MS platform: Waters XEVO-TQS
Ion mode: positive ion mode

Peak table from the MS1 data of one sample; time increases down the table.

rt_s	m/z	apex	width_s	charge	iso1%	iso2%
268	176.779	3.1e6	124	-	-	-
268	199.448	2.5e6	20	-	-	-
268	178.828	2.2e6	24	-	-	-
268	158.208	2.2e6	16	-	-	-
268	282.819	2.1e6	45	-	-	-
268	207.324	2.0e6	14	-	-	-
268	282.883	1.6e6	14	-	-	-
270	111.331	3.6e6	12	-	-	-
270	193.684	3.0e6	39	-	-	-
270	283.011	2.7e6	24	-	-	-
270	179.276	2.2e6	12	-	-	-
270	295.369	2.1e6	22	-	-	-
270	117.736	2.0e6	27	-	-	-
270	88.405	1.8e6	10	-	-	-
272	114.405	2.7e6	27	-	-	-
272	239.021	2.6e6	12	-	-	-
272	292.551	2.6e6	16	-	-	-
272	207.004	2.0e6	14	-	-	-
274	227.559	2.7e6	82	-	-	-
274	113.189	2.5e6	16	-	-	-
274	453.132	2.3e6	18	-	-	-
274	353.059	2.0e6	18	-	-	-
274	239.341	2.0e6	24	-	-	-
274	181.582	1.9e6	14	-	-	-
276	226.662	3.6e6	82	-	-	-
276	267.195	3.4e6	47	-	-	-
276	117.864	3.0e6	94	-	-	-
276	114.341	2.9e6	118	-	-	-
276	176.651	2.5e6	18	-	-	-
276	207.068	2.5e6	37	-	-	-
276	69.320	2.1e6	18	-	-	-
276	207.196	2.0e6	24	-	-	-
276	162.691	1.9e6	20	-	-	-
278	148.730	3.1e6	14	-	-	-
278	453.196	2.5e6	33	-	-	-
278	206.812	2.5e6	20	-	-	-
278	223.012	2.5e6	39	-	-	-
278	218.914	2.4e6	27	-	-	-
278	251.059	2.1e6	14	-	-	-
280	381.103	3.6e6	51	-	-	-
280	381.231	3.5e6	51	-	-	-
280	251.251	3.1e6	20	-	-	-
280	221.668	2.7e6	39	-	-	-
280	101.213	2.7e6	67	-	-	-
280	179.212	2.5e6	20	-	-	-
280	326.807	1.8e6	12	-	-	-
284	178.956	3.3e6	31	-	-	-
284	69.192	3.2e6	122	-	-	-
284	281.282	3.0e6	20	-	-	-
284	177.419	2.6e6	39	-	-	-
284	194.709	2.4e6	16	-	-	-
284	453.068	2.2e6	41	-	-	-
284	283.267	2.1e6	27	-	-	-
287	164.932	7.1e6	10	-	-	-
287	160.834	6.3e6	37	-	-	-
287	161.154	5.8e6	69	-	-	-
287	161.410	4.1e6	27	-	-	-
287	178.572	3.1e6	37	-	-	-
287	178.764	2.5e6	14	-	-	-
289	222.372	5.5e6	88	-	-	-
289	199.384	3.8e6	112	-	-	-
289	176.843	3.7e6	53	-	-	-
289	194.581	3.6e6	33	-	-	-
289	216.801	3.3e6	53	-	-	-
289	338.589	3.2e6	43	-	-	-
289	149.115	3.2e6	65	-	-	-
289	280.898	3.1e6	22	-	-	-
289	166.341	2.8e6	16	-	-	-
289	101.149	1.8e6	12	-	-	-
289	166.021	1.7e6	10	-	-	-
291	310.864	4.5e6	10	-	-	-
291	338.205	4.4e6	33	-	-	-
291	310.928	4.2e6	20	-	-	-
291	223.717	3.5e6	10	-	-	-
291	87.572	2.7e6	43	-	-	-
291	283.395	2.6e6	43	-	-	-
291	206.940	2.5e6	16	-	-	-
291	148.859	2.3e6	31	-	-	-
291	349.154	2.3e6	22	-	-	-
293	227.495	4.5e6	100	-	-	-
293	221.796	4.0e6	51	-	-	-
293	68.808	3.4e6	179	-	-	-
293	216.673	3.3e6	55	-	-	-
293	114.149	2.6e6	18	-	-	-
293	195.349	2.6e6	12	-	-	-
293	280.834	2.3e6	16	-	-	-
295	266.875	3.6e6	16	-	-	-
295	337.948	3.0e6	20	-	-	-
295	149.755	2.7e6	41	-	-	-
295	101.213	2.3e6	14	-	-	-
295	101.085	1.7e6	16	-	-	-
297	194.965	4.4e6	51	-	-	-
297	198.807	3.0e6	45	-	-	-
297	198.743	3.0e6	24	-	-	-
297	128.686	2.9e6	14	-	-	-
297	182.542	2.4e6	22	-	-	-
299	279.745	1.1e7	151	-	-	-
299	170.695	4.5e6	90	-	-	-
299	129.007	4.5e6	39	-	-	-
299	198.871	3.8e6	57	-	-	-
299	150.331	3.6e6	61	-	-	-
301	280.386	7.4e6	126	-	-	-
301	216.865	4.7e6	49	-	-	-
301	381.167	4.1e6	55	-	-	-
301	381.295	3.9e6	45	-	-	-
301	182.478	3.7e6	37	-	-	-
301	239.085	3.2e6	41	-	-	-
301	69.128	2.8e6	128	-	-	-
301	268.988	2.4e6	16	-	-	-
301	337.820	2.2e6	24	-	-	-
301	118.312	2.1e6	16	-	-	-
303	338.333	4.6e6	49	-	-	-
303	267.131	3.3e6	33	-	-	-
303	280.962	2.9e6	53	-	-	-
303	179.148	2.9e6	10	-	-	-
303	207.132	2.7e6	24	-	-	-
303	180.237	2.5e6	20	-	-	-
303	283.075	2.4e6	63	-	-	-
305	129.071	4.4e6	51	-	-	-
305	381.039	4.2e6	55	-	-	-
305	221.732	4.0e6	110	-	-	-
305	68.744	3.7e6	47	-	-	-
305	237.228	3.2e6	29	-	-	-
305	88.341	3.2e6	161	-	-	-
305	180.109	3.1e6	8	-	-	-
305	338.525	3.0e6	45	-	-	-
305	380.911	3.0e6	51	-	-	-
305	337.180	2.9e6	14	-	-	-
305	337.372	2.9e6	27	-	-	-
305	237.356	2.8e6	12	-	-	-
305	337.116	2.8e6	10	-	-	-
305	224.229	2.7e6	20	-	-	-
305	280.770	2.4e6	14	-	-	-
305	296.713	2.1e6	18	-	-	-
307	464.337	8.4e6	6	-	-	-
307	464.209	7.3e6	6	-	-	-
307	464.080	7.0e6	8	-	-	-
307	463.952	6.1e6	14	-	-	-
307	463.824	6.0e6	8	-	-	-
307	464.016	5.8e6	10	-	-	-
307	463.888	5.4e6	8	-	-	-
307	464.273	5.3e6	16	-	-	-
307	338.461	4.1e6	45	-	-	-
307	464.657	3.7e6	14	-	-	-
307	337.052	3.7e6	10	-	-	-
307	219.234	3.4e6	12	-	-	-
307	337.308	3.4e6	20	-	-	-
307	292.615	3.4e6	16	-	-	-
307	338.397	3.4e6	51	-	-	-
307	194.901	3.2e6	16	-	-	-
307	381.423	3.1e6	41	-	-	-
307	338.717	3.0e6	20	-	-	-
307	157.952	2.8e6	8	-	-	-
307	294.600	2.8e6	16	-	-	-
307	180.173	2.4e6	10	-	-	-
307	338.973	2.4e6	14	-	-	-
307	337.436	2.3e6	14	-	-	-
309	311.248	4.0e6	16	-	-	-
309	338.141	3.8e6	41	-	-	-
309	87.636	3.5e6	218	-	-	-
309	239.149	3.3e6	27	-	-	-
309	237.292	3.0e6	39	-	-	-
309	235.371	2.9e6	12	-	-	-
309	149.883	2.9e6	24	-	-	-
309	337.244	2.8e6	14	-	-	-
309	219.362	2.8e6	16	-	-	-
309	129.199	2.7e6	63	-	-	-
309	237.996	2.3e6	14	-	-	-
311	508.321	1.4e7	12	-	-	-
311	509.025	9.6e6	14	-	-	-
311	508.833	9.4e6	12	-	-	-
311	509.345	9.3e6	12	-	-	-
311	508.897	8.9e6	14	-	-	-
311	509.217	6.5e6	12	-	-	-
311	380.847	4.0e6	55	-	-	-
311	199.063	4.0e6	59	-	-	-
311	178.508	3.9e6	106	-	-	-
311	338.269	3.7e6	37	-	-	-
311	237.164	2.8e6	22	-	-	-
311	380.783	2.6e6	22	-	-	-
313	553.585	7.4e6	12	-	-	-
313	171.272	5.2e6	100	-	-	-
313	145.465	5.1e6	14	-	-	-
313	295.369	4.0e6	24	-	-	-
313	128.878	3.9e6	84	-	-	-
313	198.999	3.8e6	169	-	-	-
313	234.218	3.8e6	16	-	-	-
313	239.021	3.3e6	27	-	-	-
313	236.908	2.9e6	29	-	-	-
313	194.773	2.7e6	10	-	-	-
313	292.551	2.6e6	14	-	-	-
315	552.304	2.7e7	12	-	-	-
315	552.176	2.6e7	12	-	-	-
315	552.048	2.4e7	6	-	-	-
315	552.368	2.4e7	6	-	-	-
315	552.496	2.2e7	12	-	-	-
315	551.920	2.1e7	8	-	-	-
315	552.432	2.1e7	6	-	-	-
315	552.240	2.1e7	8	-	-	-
315	551.856	1.9e7	6	-	-	-
